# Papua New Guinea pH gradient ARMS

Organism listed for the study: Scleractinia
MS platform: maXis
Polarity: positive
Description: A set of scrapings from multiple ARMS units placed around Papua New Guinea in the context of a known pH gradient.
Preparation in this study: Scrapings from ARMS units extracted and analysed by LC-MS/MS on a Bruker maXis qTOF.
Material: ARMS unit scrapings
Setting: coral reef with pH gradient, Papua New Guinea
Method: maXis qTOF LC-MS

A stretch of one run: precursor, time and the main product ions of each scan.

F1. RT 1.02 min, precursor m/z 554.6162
94.1112	100
453.3451	18
107.9673	16
309.1292	15
442.8344	14
288.9273	12
306.0890	12
331.7440	11
385.8852	10
379.8184	8
94.8549	8
390.9685	7
511.3325	7
420.9530	6

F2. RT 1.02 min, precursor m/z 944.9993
787.7822	100
134.9981	95
385.9400	95
697.7279	95
822.7665	75
798.6673	70
321.1762	66
939.7811	64
932.7780	46
746.7173	45
855.7724	37

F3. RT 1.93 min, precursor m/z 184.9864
101.9496	100
126.9669	44
98.9590	33
118.9667	31
99.9714	29
100.9728	29
115.9664	21
128.9354	20
97.9652	19
147.9841	19
97.9789	18
101.9651	17
143.0053	17
154.9099	17
162.9123	16
119.9869	15
138.9836	15
141.9579	15

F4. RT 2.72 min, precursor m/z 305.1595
305.1551	100
226.9160	18
168.9622	15
238.9337	15
149.0488	14
211.0304	13
263.8995	13
145.0499	12
158.9686	12
224.0292	12
150.9157	12
147.0486	11
216.9372	11
206.1728	11
145.0116	10
198.9138	10
143.0864	10
142.9436	9

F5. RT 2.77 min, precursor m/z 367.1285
233.0666	100
277.0906	45
189.0468	27
321.1172	26
285.0401	19
291.8847	18
207.0547	17
171.8721	16
231.0600	16
251.0820	15
271.0307	15
348.1746	15
168.0813	14
209.0894	14
247.0867	14
259.0805	14
163.0267	14
247.0085	14

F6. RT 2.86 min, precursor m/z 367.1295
233.0714	100
207.0553	56
321.1223	49
251.0843	45
277.0982	33
163.0278	33
189.0422	29
129.1050	28
278.1056	28
145.0164	28
322.1794	17
365.1719	17
199.1133	17
347.1858	17
290.0584	16
300.0056	16
145.0633	15
147.1139	15

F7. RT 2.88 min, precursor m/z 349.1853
349.1839	100
169.9958	23
194.0929	22
325.3873	22
144.8868	20
196.0888	20
172.1250	19
152.0693	19
254.0895	19
277.8581	17
123.0493	17
307.9157	17
163.1001	15
166.0489	14
156.8851	14
347.1647	14
247.9442	13
207.1224	13

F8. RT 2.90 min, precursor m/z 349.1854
349.1823	100
309.9516	11
199.0512	10
115.0892	9
194.9312	8
133.0924	8
163.9119	7
283.9219	7
246.9926	7
304.2217	7
156.9500	7
242.1436	6
175.9160	6
285.1876	6
111.9868	6
179.9884	6
185.0403	5
142.0881	5

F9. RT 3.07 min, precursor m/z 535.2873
187.1457	100
129.0996	42
464.2391	38
188.1469	28
448.2391	25
415.4028	23
143.1153	21
199.1093	20
463.9133	20
356.2239	20
434.2294	20
326.6894	20
399.4716	19
101.0710	19
321.6978	19
215.1412	18
377.0858	18
530.2443	17

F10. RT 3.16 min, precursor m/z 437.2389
437.2338	100
256.0544	17
352.7313	14
265.1072	13
134.1026	12
312.9165	12
317.1979	12
353.3820	12
158.0568	12
258.9190	12
360.8699	11
352.8622	11
388.8821	11
158.9613	11
282.1146	11
282.2249	11
129.1018	11
262.1280	11

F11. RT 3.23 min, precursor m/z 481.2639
481.2618	100
218.9117	24
159.1119	23
336.9735	23
338.8246	22
355.9192	22
294.9495	21
395.2974	20
353.9133	20
315.0746	20
417.9248	19
170.0896	18
268.9445	17
340.3540	17
282.8972	17
299.1651	17
278.0744	15
361.9783	15

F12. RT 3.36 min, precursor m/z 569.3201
569.3174	100
240.1262	15
166.1392	15
201.1299	15
301.1928	15
131.0754	14
144.0667	14
172.0654	14
259.1112	14
409.2277	14
444.9441	14
117.9639	13
467.3294	13
129.0983	12
361.3201	12
558.2849	12
151.0798	12
252.1683	12

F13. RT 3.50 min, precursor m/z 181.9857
101.9492	100
106.9626	20
170.9185	17
134.9473	14
97.9677	14
138.9038	13
180.1142	13
108.0439	13
152.9519	12
118.9385	6

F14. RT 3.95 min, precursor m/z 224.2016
224.2000	100
101.9497	34
208.2072	30
156.9479	21
115.0596	21
195.1763	21
157.0052	19
111.9849	19
202.9000	18
175.1491	18
158.9531	18
202.9596	18
117.9725	17
119.9609	17
187.1639	17
95.0683	16
168.9703	16
210.1945	16

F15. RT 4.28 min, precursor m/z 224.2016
224.1995	100
101.9482	27
208.2070	23
215.1922	16
196.1691	12
173.0852	10
178.1594	10
131.9816	10
191.0942	10
210.1858	10
107.0534	9
203.1809	9
157.9519	9
142.9713	8
211.1900	8
201.1774	8
97.0639	8
139.0096	8

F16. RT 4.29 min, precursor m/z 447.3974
447.3941	100
222.1820	24
343.3239	22
214.9170	20
226.9555	19
190.9980	19
240.9134	19
219.0829	17
310.2120	17
147.0634	16
421.8567	16
358.9334	15
361.1841	15
150.0518	13
314.1361	12
220.2066	11
311.8265	11
237.2056	9

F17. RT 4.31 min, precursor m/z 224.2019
224.2012	100
101.9498	76
178.9945	24
160.9889	20
126.0034	20
222.1749	20
215.2001	19
127.9725	19
154.1458	19
162.0020	18
208.2015	18
149.0443	17
203.1809	17
202.9711	16
209.0437	15
143.9546	14
184.9002	8
95.0800	6

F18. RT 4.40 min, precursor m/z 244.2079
244.2057	100
186.1290	24
214.1617	24
228.1681	21
229.1823	19
146.0946	19
158.0931	18
114.9549	17
172.1094	17
127.0308	16
124.0739	15
156.9927	15
230.0267	15
224.9091	14
144.0738	13
215.0714	13
173.1228	12
137.1829	5

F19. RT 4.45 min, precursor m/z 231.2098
231.2090	100
217.1627	41
109.0976	38
169.0493	21
222.2077	19
151.0409	19
224.2012	19
158.9415	17
188.9709	17
217.2135	15
180.1761	15
182.9570	14
211.1005	14
101.9554	14
145.0696	13
229.0593	13
142.9750	13
212.2326	13

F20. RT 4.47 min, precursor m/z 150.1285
135.1043	100
134.0974	80
136.1103	30
120.0798	29
150.1285	23
94.0775	12
107.0755	12
121.0855	10
115.0597	7
105.0531	7
148.1117	7
108.0814	7
117.9295	7
122.0782	5
134.9430	5
137.1156	5
108.9023	4
119.0734	4

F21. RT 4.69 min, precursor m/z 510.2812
510.2800	100
456.2500	23
474.2648	18
475.2578	15
409.0553	10
489.3181	9
245.0676	9
508.2607	9
444.7476	8
165.1252	8
414.0900	8
425.2075	8
292.8759	8
334.1454	7
261.1789	7
368.6626	7
144.0598	7
431.2945	7

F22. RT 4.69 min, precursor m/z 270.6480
107.0855	100
244.1300	64
113.9869	58
235.1198	48
253.1367	46
144.0927	35
231.1429	32
186.2207	24
211.1078	24
226.7729	24
137.0760	23
188.1020	23
222.1411	23
186.1392	22
206.0821	22
207.0575	22
177.1622	22
206.1050	21

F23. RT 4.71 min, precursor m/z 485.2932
412.2831	100
337.2525	38
430.2983	36
158.0794	33
413.2842	32
414.2892	21
423.4889	16
413.3529	15
448.3065	15
431.2922	13
338.2604	12
265.1429	12
435.2539	12
228.1472	12
410.1541	12
423.2637	12
456.1934	12
300.0506	11

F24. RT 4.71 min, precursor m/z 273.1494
244.1303	100
222.1388	58
235.1165	52
213.1296	35
226.1256	30
231.1413	30
105.0693	27
253.1357	26
185.0940	26
255.2081	24
210.9528	24
145.0813	23
132.0867	21
235.7425	21
91.0521	21
108.9935	21
113.9864	21
136.0037	21

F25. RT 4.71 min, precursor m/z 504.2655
504.2632	100
239.0880	17
147.0054	11
486.8022	11
502.4625	11
263.1569	10
420.2392	10
428.1377	10
279.2007	9
486.2521	9
468.2419	9
402.9792	8
214.9314	8
350.2092	7
487.2567	7
322.8480	7
390.3318	7
363.3202	7

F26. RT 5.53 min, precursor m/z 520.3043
461.2296	100
462.2324	32
174.9544	18
251.1865	17
337.1750	17
146.9814	16
184.0750	16
298.9590	16
429.2072	15
167.0666	13
504.2970	13
417.1853	13
239.1190	12
381.8775	12
459.2551	12
306.2115	12
433.1848	12
104.1026	11

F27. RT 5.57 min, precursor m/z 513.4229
288.1748	100
290.1721	52
224.2381	32
289.1805	16
286.1578	16
291.1815	15
275.1221	12
395.9032	10
111.1168	9
104.1045	9
401.2511	9
310.2432	9
206.9311	8
247.1714	8
292.9536	8
248.9204	8
418.8206	8
188.9213	8

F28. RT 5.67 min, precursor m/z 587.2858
437.1910	100
173.0779	64
174.0886	21
438.1864	20
439.1888	15
97.0614	14
158.9658	12
459.1037	12
497.2536	11
429.8961	11
347.8691	10
400.8710	10
135.0532	10
408.8517	10
569.3734	10
552.8083	9
585.1570	9
247.1267	9

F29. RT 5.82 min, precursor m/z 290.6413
184.0736	100
112.9908	59
104.1074	48
131.0844	35
180.9523	32
198.9694	32
158.0370	31
124.9996	26
243.1768	26
158.0170	23
228.9794	23
252.0929	22
155.0862	18
159.0393	18
95.0878	17
204.9692	17
133.1044	17
210.9692	17

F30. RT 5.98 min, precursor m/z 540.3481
184.0731	100
104.1063	81
105.1111	21
265.1046	19
497.2034	18
340.9279	17
185.1305	17
479.1890	17
242.9258	16
335.2597	15
373.2393	15
105.0716	15
336.8868	15
403.2479	14
268.9062	14
403.1759	14
200.9517	14
228.1808	14

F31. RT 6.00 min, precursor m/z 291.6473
184.0717	100
240.0980	57
166.0632	35
104.1060	35
211.0628	31
180.9562	30
241.1142	27
181.0220	26
163.0168	23
124.9984	23
157.0203	22
128.0603	21
152.1533	21
91.0522	20
167.0434	19
172.1047	19
237.1258	19
130.0181	18

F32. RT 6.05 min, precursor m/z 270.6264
136.9321	100
210.9676	55
228.9817	52
154.9417	48
192.9561	31
162.9445	26
124.9937	25
125.0360	22
246.9939	22
247.1221	21
198.9624	18
118.9239	18
176.9955	18
244.0190	18
215.1158	17
174.9548	17
257.0242	17
172.9552	16

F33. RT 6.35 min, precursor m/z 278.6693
228.9801	100
104.1064	89
184.0718	74
230.9516	69
198.9677	61
244.0248	48
192.9565	39
210.9666	39
112.9905	38
236.9851	36
264.9229	35
198.8919	33
136.9326	32
254.9953	32
236.2105	31
162.9463	31
222.1780	31
134.9406	30

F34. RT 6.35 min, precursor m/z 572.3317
445.2686	100
504.3417	64
446.2725	35
104.1068	26
423.2284	18
216.0506	14
500.3230	12
246.0061	12
126.0929	12
194.9319	11
338.7337	11
105.1102	11
470.2212	11
140.0699	10
295.0116	10
148.9301	10
505.3447	10
260.9279	9

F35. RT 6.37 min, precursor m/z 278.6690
198.9714	100
210.9650	84
184.0718	73
166.0650	67
104.1093	65
129.9932	63
109.0996	61
222.1825	58
207.0287	57
199.9318	56
207.0533	56
244.0249	56
117.0730	55
240.0421	55
172.9439	54
162.9458	53
195.9893	53
263.0475	53

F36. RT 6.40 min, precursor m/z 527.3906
104.1059	100
184.0737	92
483.2566	17
469.2687	15
159.1823	15
181.0184	14
124.9956	13
146.9982	13
221.1940	13
249.2661	13
393.2035	13
338.3014	12
392.8642	12
321.0412	11
107.9613	11
240.0985	11
301.1445	11
426.1471	11

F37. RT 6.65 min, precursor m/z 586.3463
459.2874	100
518.3570	56
452.8236	26
423.2382	22
184.0698	20
319.1995	19
460.2907	19
403.0942	18
437.2357	18
104.1082	17
274.0399	17
344.8771	17
108.9642	16
262.9207	16
413.1938	15
285.0768	15
431.9005	14
204.8888	14

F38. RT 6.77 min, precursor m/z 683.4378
683.4313	100
600.3092	24
509.8843	21
161.0354	20
379.8997	19
268.9606	19
301.1336	18
470.8934	18
216.9197	17
498.8626	16
575.1592	16
330.9071	16
422.1828	16
545.7806	16
288.9239	15
337.2400	15
371.1766	14
432.3600	14

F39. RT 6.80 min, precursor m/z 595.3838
595.3817	100
375.2524	14
128.1415	14
408.1981	12
263.1217	11
463.2945	11
592.4549	10
127.0332	10
257.2344	10
524.7914	10
184.0650	10
270.3208	10
265.9183	9
266.9578	9
226.9496	9
158.9666	9
301.1309	9
342.8963	9

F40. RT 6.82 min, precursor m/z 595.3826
595.3813	100
179.0987	17
317.2094	17
392.8809	16
376.8083	15
455.3321	13
324.8939	13
437.3044	13
446.0416	13
295.1043	12
471.2625	12
498.8558	12
425.2324	12
439.1584	11
301.0416	11
549.1730	11
577.3114	11
302.0611	10

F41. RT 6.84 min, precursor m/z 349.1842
349.1873	100
264.8935	18
237.1042	17
123.0452	13
285.1816	13
277.1759	13
95.0838	11
120.8935	10
231.1389	9

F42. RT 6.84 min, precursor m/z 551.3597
184.0738	100
551.3555	57
185.0769	15
335.1205	9
185.1087	9
373.2077	9
226.9524	8
246.9525	8
350.9955	8
325.2411	8
489.3435	8
513.2892	7
365.1890	7
174.9490	7
271.3162	7
123.9476	7
493.1900	7
398.8867	6

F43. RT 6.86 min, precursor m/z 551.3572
184.0735	100
551.3503	38
258.1158	19
185.0723	11
173.0829	7
413.2431	7
259.0214	7
104.1066	6
125.0022	6
264.1521	6
262.9244	6
540.8779	6
186.0763	5
132.9896	5
185.9867	5
401.2192	5
445.2798	5
466.2327	5

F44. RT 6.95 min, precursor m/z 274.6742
210.9675	100
184.0730	85
104.1065	63
240.0303	50
112.9915	50
162.9464	29
136.9279	24
192.9572	20
228.9775	20
180.9565	19
88.8738	15
139.0319	15
149.0320	14
130.0248	14
185.0751	13
158.9288	13
222.0162	13
193.1270	12

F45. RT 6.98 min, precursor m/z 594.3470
104.1062	100
162.9456	25
479.3489	17
208.1382	16
198.9777	15
226.9494	15
288.0372	14
474.2818	14
553.3537	13
473.2812	13
535.2814	13
105.1101	13
180.9675	13
218.9738	12
316.1852	12
284.0401	12
173.0877	12
445.2465	12

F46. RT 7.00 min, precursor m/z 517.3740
517.3672	100
166.0805	10
343.6674	9
125.1361	8
89.0429	8
429.2776	8
226.9479	8
341.1747	8
330.9193	7
515.3158	7
367.3094	7
373.1586	6
243.9505	6
320.1759	6
460.2843	6
430.2744	6
319.1689	6
451.2727	6

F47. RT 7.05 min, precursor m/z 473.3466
473.3476	100
256.9039	14
435.0089	12
412.8468	12
195.0984	10
405.2917	10
293.1342	9
140.0792	9
458.3126	9
189.0171	8
352.8435	8
452.2614	8
462.2364	8
462.2749	8
162.9938	7
457.3034	7
121.0992	7
104.9632	6

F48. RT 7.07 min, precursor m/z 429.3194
429.3156	100
311.3022	11
312.3148	9
181.9915	8
129.0508	7
312.2901	7
158.9617	6
384.7136	4
424.9684	4
426.1138	3
240.9965	3
254.7821	3
324.0038	3
375.2827	3
340.2182	3
369.0592	2

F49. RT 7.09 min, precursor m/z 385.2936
385.2917	100
158.0592	19
205.0800	15
306.9253	14
383.3679	13
324.3119	12
243.1391	12
270.9260	12
340.0493	12
249.1415	11
135.0074	11
383.2238	11
339.1434	10
248.8983	9
287.1137	8
189.0143	8
212.9924	5
204.9404	5

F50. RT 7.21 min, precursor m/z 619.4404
619.4363	100
123.0366	15
308.2105	14
288.9180	14
518.3830	14
557.3174	14
309.2071	13
371.1926	13
467.2769	13
295.0493	13
321.1985	13
184.0745	12
416.3365	11
352.8665	11
417.3645	11
418.8784	11
520.8191	11
283.0150	10

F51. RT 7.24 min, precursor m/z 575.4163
575.4112	100
466.2940	17
230.9155	13
491.3143	11
339.1333	11
161.1168	10
227.0577	10
249.1408	10
357.8676	9
288.9350	9
423.2522	9
513.3040	9
536.8323	9
200.9530	8
223.9496	8
449.0600	8
372.8894	8
179.1438	8

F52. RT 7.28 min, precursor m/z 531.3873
531.3817	100
473.3063	21
292.8961	16
325.0871	14
421.0724	13
158.9741	12
413.1245	12
220.9279	11
104.1056	11
263.9359	11
475.2574	11
464.3875	11
474.2975	11
226.9496	11
339.0488	11
342.9111	11
262.9442	10
331.1869	10

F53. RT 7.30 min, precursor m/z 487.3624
487.3599	100
367.1856	11
370.2032	10
430.9051	9
233.0763	8
312.1425	8
216.9287	7
334.8763	7
220.9423	7
360.8699	7
323.1125	6
420.1738	6
359.1480	6
282.9074	6
327.2504	6
350.8835	6
431.1571	6
357.1443	5

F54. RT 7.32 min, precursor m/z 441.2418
175.0333	100
331.0779	97
146.9813	86
372.1666	86
175.9534	82
256.0545	79
194.9373	74
183.1102	71
397.1953	71
266.8958	70
357.1483	70
237.1134	68
262.0797	68
250.1371	67
330.1732	65
411.0575	56
371.1537	55
271.1162	50

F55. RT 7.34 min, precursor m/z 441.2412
376.1116	100
200.9540	85
243.1110	85
235.1711	81
181.0903	75
345.1915	73
438.2269	72
347.2541	69
405.2510	61
423.2056	39
437.1694	27

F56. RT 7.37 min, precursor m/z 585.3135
198.9746	100
585.3132	77
369.3291	33
216.9860	25
493.2716	15
104.1106	13
158.9576	12
335.1786	10
242.9375	10
204.9034	10
207.0943	10
525.3195	10
277.8720	10
317.2014	10
441.1904	10
275.1187	9
511.2924	9
201.0840	9

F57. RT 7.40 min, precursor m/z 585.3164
198.9763	100
585.3102	67
357.2707	18
216.9846	17
107.0883	17
168.0609	16
157.1075	16
307.2395	16
321.1374	14
97.1011	14
226.9549	13
370.3392	13
548.8312	13
533.3188	13
473.1512	13
198.8858	12
264.9356	12
314.9548	12

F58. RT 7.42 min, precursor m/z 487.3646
487.3654	100
197.1303	24
285.1948	20
340.6592	20
137.1364	19
350.8845	18
285.2355	18
297.9515	18
419.2609	18
403.3551	17
346.8878	15
324.2908	13
396.8505	13
403.2072	13
158.9615	12
427.2283	12
316.2171	11
389.2318	11

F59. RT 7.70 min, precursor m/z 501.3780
501.3734	100
158.9650	19
369.1747	15
226.9577	15
250.1848	14
375.2874	12
361.3661	11
280.9064	10
319.0621	10
255.1163	10
365.0945	10
220.9310	10
435.3128	10
323.1919	9
386.1757	9
363.1767	7
483.3272	5
253.1367	4

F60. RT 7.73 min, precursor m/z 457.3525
457.3528	100
455.3441	14
447.7657	13
262.9151	11
261.1272	11
177.0561	10
296.1989	10
416.2591	10
354.8767	9
390.2653	9
331.2140	9
289.2426	9
455.2039	9
389.2791	8
409.2401	8
349.2307	8
317.2160	8
346.8657	8

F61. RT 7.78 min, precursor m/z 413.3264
413.3214	100
367.1934	80
301.1659	23
261.9387	22
177.0114	19
368.2021	18
123.1162	17
313.2019	17
124.1186	16
121.0996	15
299.1971	12
371.1546	12
171.0076	12
383.0576	12
357.1266	10
216.7594	9
295.2000	9
411.2442	9

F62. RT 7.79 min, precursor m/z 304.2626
275.1560	100
284.2120	79
255.0118	75
202.9318	57

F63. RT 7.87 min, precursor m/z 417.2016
349.2140	100
350.2208	15
121.0451	11
252.0683	11
329.2207	10
150.1244	10
325.1960	10
206.0599	10
108.0921	10
344.2035	10
254.8883	9
358.1624	9
328.2321	9
132.9855	8
357.2101	8
335.2059	7
415.3436	7
327.2161	6

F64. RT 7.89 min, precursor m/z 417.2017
349.2103	100
350.2150	19
349.2670	12
346.2216	11
351.2250	11
178.0163	10
135.1189	9
343.1733	9
197.0720	8
104.9676	7
305.2446	7
350.7131	7
175.1443	7
247.1627	7
349.7373	7
350.1208	6
123.1096	6
297.2724	6

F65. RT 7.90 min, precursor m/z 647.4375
343.1937	100
361.2043	72
344.1985	45
330.9157	14
226.9516	13
378.3358	13
226.1621	12
345.1922	12
158.9718	11
362.2188	11
350.0947	10
216.9264	10
327.2202	10
346.2364	10
425.1256	10
213.1210	9
514.1735	9
637.3441	9

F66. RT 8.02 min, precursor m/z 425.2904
425.2868	100
244.1172	16
362.2086	15
242.9215	14
281.1688	14
181.0902	14
220.9315	13
288.9269	13
301.1490	12
335.8851	12
189.0167	11
286.9109	11
301.0780	11
353.2727	11
194.9285	10
292.8984	9
260.9366	8
379.2363	8

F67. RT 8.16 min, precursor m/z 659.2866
659.2898	100
444.2609	19
109.1018	14
428.2579	12
524.3087	12
200.9463	11
321.9052	11
304.9073	10
158.9742	10
259.1630	9
262.9185	8
569.3625	8
336.9269	8
335.2632	8
175.9537	7
372.9009	6
520.5104	6
491.1776	5

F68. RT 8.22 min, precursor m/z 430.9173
158.9649	100
226.9514	59
363.2287	31
227.9619	26
429.1570	24
151.1269	19
319.2050	16
90.9822	16
429.3289	14
235.2120	14
294.9611	14
319.2334	14
364.2288	13
312.3231	11
160.0176	11
301.2042	11
179.0057	11
428.3658	10

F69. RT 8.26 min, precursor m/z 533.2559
515.2444	100
533.2571	80
516.2572	41
262.9366	16
517.2454	15
500.2257	15
531.2309	15
505.2500	15
485.2502	14
531.4282	14
274.9314	13
226.9524	13
518.2405	12
251.1548	11
375.7967	11
291.2502	11
460.2672	11
243.9474	10

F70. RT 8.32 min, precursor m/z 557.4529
301.2097	100
302.2120	45
173.0765	17
290.1558	15
220.9327	13
288.9232	12
397.2175	11
555.2424	11
158.9647	11
226.9455	11
438.1884	11
352.9394	11
475.3379	10
537.2202	10
211.0965	10
271.0791	10
176.0609	9
305.2531	9

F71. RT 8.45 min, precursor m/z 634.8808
226.9522	100
327.2318	34
158.9585	26
456.7792	22
227.9514	20
292.9088	20
362.9189	19
499.1736	19
560.2462	19
228.9561	19
437.1748	19
277.1786	18
294.9402	18
321.2097	18
302.1427	17
631.4463	17
363.2360	16
371.2104	16

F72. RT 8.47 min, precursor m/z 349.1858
349.1847	100
283.1863	17
215.0576	15
279.1984	10
149.0252	10
171.0364	7
320.1442	5

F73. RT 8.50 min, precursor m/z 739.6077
381.2981	100
382.3002	19
226.9500	15
377.3409	10
159.9617	9
381.3721	9
288.9211	9
242.9359	8
385.2201	8
385.1553	8
401.9175	8
424.9033	8
601.4229	8
262.9273	8
398.8980	8
566.8762	8
382.4027	8
730.4821	8

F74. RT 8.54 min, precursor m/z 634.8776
226.9527	100
277.1698	19
288.9248	19
437.2042	17
287.1381	16
360.8858	15
158.9667	15
226.9918	15
362.9227	15
391.1429	14
524.9523	14
228.2589	13
282.9683	12
544.3979	12
321.1201	12
334.1854	12
631.4638	12
384.0083	12
